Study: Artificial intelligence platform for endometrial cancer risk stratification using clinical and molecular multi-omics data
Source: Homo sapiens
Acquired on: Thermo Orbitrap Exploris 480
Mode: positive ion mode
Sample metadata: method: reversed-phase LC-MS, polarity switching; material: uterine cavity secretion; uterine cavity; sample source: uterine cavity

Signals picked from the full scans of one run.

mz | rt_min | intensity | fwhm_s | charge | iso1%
821.602 | 8.44 | 4.2e6 | 18 | - | -
600.924 | 8.45 | 1.1e7 | 3 | - | -
808.583 | 8.45 | 8.4e6 | 9 | - | -
834.614 | 8.45 | 4.9e6 | 3 | - | -
773.572 | 8.45 | 4.3e6 | 3 | - | -
504.308 | 8.46 | 6.4e6 | 3 | - | -
780.550 | 8.46 | 5.1e6 | 5 | - | -
790.589 | 8.47 | 1.1e7 | 4 | - | -
117.098 | 8.47 | 7.4e6 | 3 | - | -
85.101 | 8.47 | 3.0e6 | 9 | - | -
702.499 | 8.49 | 5.4e6 | 3 | - | -
263.270 | 8.49 | 3.9e6 | 13 | - | -
589.903 | 8.49 | 3.2e6 | 3 | - | -
787.590 | 8.49 | 2.5e6 | 7 | - | -
249.254 | 8.51 | 6.5e6 | 5 | - | -
280.250 | 8.51 | 5.6e6 | 4 | - | -
598.450 | 8.51 | 5.0e6 | 3 | - | -
304.300 | 8.51 | 3.1e6 | 9 | - | -
1073.717 | 8.53 | 1.1e7 | 3 | - | -
478.329 | 8.53 | 9.0e6 | 4 | - | -
658.473 | 8.53 | 6.5e6 | 5 | - | -
828.515 | 8.54 | 4.8e6 | 5 | - | -
546.377 | 8.54 | 4.1e6 | 5 | - | -
235.238 | 8.54 | 3.1e6 | 7 | - | -
614.448 | 8.55 | 9.8e6 | 3 | - | -
572.371 | 8.55 | 5.9e6 | 3 | - | -
908.650 | 8.55 | 3.3e6 | 7 | - | -
1065.762 | 8.56 | 8.2e6 | 3 | 1 | 68
784.489 | 8.56 | 5.6e6 | 7 | - | -
113.860 | 8.56 | 4.9e6 | 4 | - | -
663.465 | 8.56 | 4.8e6 | 3 | - | -
554.425 | 8.56 | 4.6e6 | 3 | - | -
113.972 | 8.56 | 3.4e6 | 3 | - | -
570.422 | 8.57 | 9.1e6 | 3 | - | -
504.359 | 8.57 | 5.5e6 | 4 | - | -
90.828 | 8.57 | 2.7e6 | 3 | - | -
482.345 | 8.58 | 6.8e6 | 3 | - | -
963.683 | 8.58 | 5.7e6 | 3 | - | -
108.968 | 8.59 | 1.2e7 | 3 | - | -
313.274 | 8.59 | 8.4e6 | 4 | - | -
109.080 | 8.59 | 6.9e6 | 3 | - | -
392.748 | 8.59 | 6.2e6 | 3 | - | -
544.337 | 8.59 | 6.1e6 | 4 | - | -
526.395 | 8.60 | 8.1e6 | 3 | - | -
740.463 | 8.60 | 7.6e6 | 9 | 1 | 43
384.235 | 8.60 | 5.6e6 | 3 | - | -
619.439 | 8.60 | 3.8e6 | 3 | - | -
436.282 | 8.60 | 2.5e6 | 3 | - | -
221.139 | 8.60 | 2.5e6 | 9 | - | -
592.361 | 8.60 | 2.3e6 | 3 | - | -
104.188 | 8.61 | 1.2e7 | 3 | - | -
362.222 | 8.61 | 1.0e7 | 3 | - | -
530.323 | 8.61 | 9.7e6 | 4 | - | -
460.331 | 8.61 | 9.6e6 | 5 | - | -
957.611 | 8.61 | 9.3e6 | 3 | 1 | 59
635.384 | 8.61 | 8.3e6 | 8 | - | -
352.307 | 8.61 | 5.4e6 | 3 | - | -
679.410 | 8.61 | 5.2e6 | 7 | - | -
370.736 | 8.61 | 5.1e6 | 3 | - | -
104.299 | 8.61 | 3.6e6 | 3 | - | -
673.530 | 8.61 | 3.2e6 | 4 | - | -
377.337 | 8.61 | 2.8e6 | 3 | - | -
257.248 | 8.62 | 1.2e7 | 16 | - | -
482.369 | 8.62 | 8.2e6 | 3 | - | -
84.081 | 8.62 | 3.7e6 | 44 | - | -
809.588 | 8.62 | 2.9e6 | 6 | - | -
591.358 | 8.64 | 7.9e6 | 7 | - | -
99.407 | 8.64 | 6.6e6 | 3 | - | -
135.084 | 8.64 | 3.2e6 | 4 | - | -
285.279 | 8.64 | 3.0e6 | 3 | - | -
142.159 | 8.64 | 2.1e6 | 11 | - | -
547.332 | 8.65 | 9.0e6 | 7 | 1 | 30
503.306 | 8.65 | 8.0e6 | 7 | - | -
348.722 | 8.65 | 4.7e6 | 3 | - | -
628.499 | 8.65 | 3.3e6 | 6 | - | -
520.332 | 8.66 | 8.0e6 | 6 | - | -
459.279 | 8.66 | 6.8e6 | 6 | - | -
476.306 | 8.66 | 4.1e6 | 7 | - | -
416.305 | 8.67 | 1.2e7 | 3 | 2 | 45
435.810 | 8.67 | 1.1e7 | 4 | 2 | 61
318.196 | 8.67 | 9.5e6 | 3 | 2 | 56
94.516 | 8.67 | 8.5e6 | 3 | - | -
94.843 | 8.67 | 3.4e6 | 3 | - | -
548.371 | 8.68 | 1.2e7 | 3 | - | -
339.289 | 8.68 | 9.6e6 | 3 | - | -
637.305 | 8.69 | 1.1e7 | 3 | - | -
413.796 | 8.70 | 5.6e6 | 4 | - | -
89.952 | 8.70 | 5.1e6 | 3 | - | -
783.572 | 8.71 | 8.4e6 | 26 | - | -
792.590 | 8.71 | 2.9e6 | 7 | - | -
780.551 | 8.72 | 1.1e7 | 18 | 1 | 52
84.286 | 8.73 | 1.2e7 | 24 | - | -
82.617 | 8.73 | 4.8e6 | 3 | - | -
190.146 | 8.73 | 4.8e6 | 3 | - | -
84.843 | 8.73 | 3.2e6 | 3 | - | -
280.264 | 8.75 | 6.1e6 | 3 | - | -
510.355 | 8.77 | 9.8e6 | 4 | - | -
80.168 | 8.77 | 7.7e6 | 3 | - | -
77.725 | 8.77 | 6.8e6 | 3 | - | -
179.140 | 8.77 | 5.5e6 | 3 | - | -
438.379 | 8.78 | 8.7e6 | 3 | - | -
570.282 | 8.78 | 5.6e6 | 4 | - | -
168.133 | 8.80 | 5.7e6 | 3 | - | -
72.834 | 8.81 | 8.4e6 | 4 | - | -
459.280 | 8.81 | 8.0e6 | 3 | - | -
75.276 | 8.81 | 7.9e6 | 3 | - | -
84.397 | 8.81 | 5.5e6 | 15 | - | -
75.387 | 8.81 | 3.7e6 | 3 | - | -
377.325 | 8.82 | 3.4e6 | 4 | - | -
316.230 | 8.83 | 4.4e6 | 10 | - | -
70.384 | 8.84 | 1.0e7 | 3 | - | -
157.126 | 8.84 | 5.6e6 | 3 | - | -
70.496 | 8.84 | 3.3e6 | 3 | - | -
304.300 | 8.86 | 3.2e6 | 12 | - | -
146.119 | 8.89 | 5.2e6 | 4 | - | -
603.291 | 8.90 | 8.3e6 | 3 | - | -
546.282 | 8.90 | 5.8e6 | 5 | - | -
361.273 | 8.90 | 3.3e6 | 5 | - | -
601.441 | 8.90 | 2.6e6 | 3 | - | -
354.336 | 8.91 | 4.5e6 | 3 | - | -
862.644 | 8.91 | 3.7e6 | 4 | - | -
329.305 | 8.92 | 3.9e6 | 9 | - | -
765.532 | 8.92 | 3.1e6 | 6 | - | -
801.604 | 8.92 | 2.7e6 | 5 | - | -
818.620 | 8.93 | 8.7e6 | 3 | - | -
135.113 | 8.93 | 5.2e6 | 3 | - | -
177.112 | 8.94 | 4.0e6 | 14 | - | -
580.514 | 8.97 | 4.8e6 | 3 | - | -
557.414 | 8.97 | 4.3e6 | 3 | - | -
566.499 | 8.97 | 4.2e6 | 3 | - | -
580.479 | 8.97 | 2.8e6 | 3 | - | -
750.544 | 8.98 | 2.1e6 | 7 | - | -
686.504 | 8.99 | 2.3e6 | 3 | - | -
535.400 | 9.00 | 6.1e6 | 3 | - | -
868.644 | 9.00 | 3.8e6 | 4 | 2 | 87
777.574 | 9.00 | 3.5e6 | 3 | - | -
618.182 | 9.00 | 2.7e6 | 9 | - | -
919.679 | 9.00 | 2.6e6 | 4 | - | -
513.387 | 9.01 | 5.6e6 | 4 | 2 | 62
546.353 | 9.01 | 4.8e6 | 3 | - | -
689.523 | 9.01 | 3.8e6 | 62 | - | -
536.452 | 9.01 | 2.9e6 | 3 | - | -
693.453 | 9.01 | 2.5e6 | 7 | - | -
687.510 | 9.01 | 1.8e6 | 5 | - | -
522.473 | 9.02 | 6.2e6 | 3 | - | -
1008.740 | 9.02 | 5.7e6 | 3 | 1 | 32
536.488 | 9.02 | 5.0e6 | 3 | - | -
506.360 | 9.02 | 3.3e6 | 5 | - | -
642.480 | 9.02 | 2.1e6 | 5 | - | -
770.232 | 9.02 | 1.9e6 | 3 | - | -
628.465 | 9.02 | 1.8e6 | 5 | - | -
550.387 | 9.03 | 1.1e7 | 3 | 1 | 35
491.374 | 9.03 | 9.7e6 | 3 | 2 | 41
897.666 | 9.03 | 5.7e6 | 5 | 2 | 65
999.735 | 9.03 | 2.6e6 | 2 | 1 | 72
482.860 | 9.03 | 2.4e6 | 3 | - | -
948.700 | 9.03 | 2.4e6 | 4 | 2 | 89
494.443 | 9.03 | 1.5e6 | 3 | - | -
964.713 | 9.04 | 1.2e7 | 3 | 1 | 58
598.454 | 9.04 | 4.2e6 | 3 | - | -
706.859 | 9.06 | 2.3e6 | 3 | - | -
755.220 | 9.06 | 1.3e6 | 5 | 3 | 208
429.298 | 9.07 | 1.1e7 | 3 | - | -
478.446 | 9.07 | 4.1e6 | 3 | - | -
554.426 | 9.07 | 2.6e6 | 3 | - | -
1000.236 | 9.07 | 2.2e6 | 4 | 2 | 86
647.470 | 9.07 | 2.1e6 | 3 | - | -
492.462 | 9.07 | 1.9e6 | 3 | - | -
71.085 | 9.07 | 1.6e6 | 7 | - | -
495.389 | 9.07 | 1.6e6 | 19 | - | -
740.547 | 9.07 | 1.3e6 | 6 | - | -
789.912 | 9.07 | 1.0e6 | 3 | - | -
98.984 | 9.08 | 1.0e7 | 4 | - | -
249.254 | 9.08 | 9.1e6 | 11 | 1 | 22
341.305 | 9.08 | 8.6e6 | 4 | 1 | 26
469.361 | 9.08 | 7.6e6 | 3 | - | -
263.270 | 9.08 | 5.4e6 | 9 | 1 | 20
235.238 | 9.08 | 5.4e6 | 11 | - | -
926.688 | 9.08 | 3.6e6 | 5 | 2 | 99
464.313 | 9.08 | 3.3e6 | 4 | - | -
460.847 | 9.08 | 2.8e6 | 3 | - | -
774.903 | 9.08 | 2.1e6 | 5 | - | -
724.527 | 9.08 | 1.6e6 | 10 | - | -
277.285 | 9.08 | 1.6e6 | 8 | - | -
473.344 | 9.08 | 1.5e6 | 8 | - | -
538.430 | 9.08 | 1.4e6 | 3 | - | -
85.100 | 9.08 | 1.0e6 | 5 | - | -
323.235 | 9.09 | 4.5e6 | 3 | - | -
510.400 | 9.09 | 2.4e6 | 3 | - | -
447.348 | 9.10 | 4.1e6 | 3 | 2 | 81
438.835 | 9.10 | 2.6e6 | 3 | - | -
881.617 | 9.10 | 1.8e6 | 3 | - | -
310.310 | 9.10 | 1.5e6 | 3 | - | -
747.608 | 9.10 | 1.0e6 | 7 | - | -
581.462 | 9.11 | 2.6e6 | 3 | - | -
451.362 | 9.11 | 2.2e6 | 15 | - | -
508.339 | 9.11 | 2.2e6 | 3 | - | -
977.720 | 9.11 | 2.0e6 | 5 | 2 | 126
1028.756 | 9.11 | 1.8e6 | 3 | 2 | 94
603.444 | 9.11 | 1.8e6 | 3 | - | -
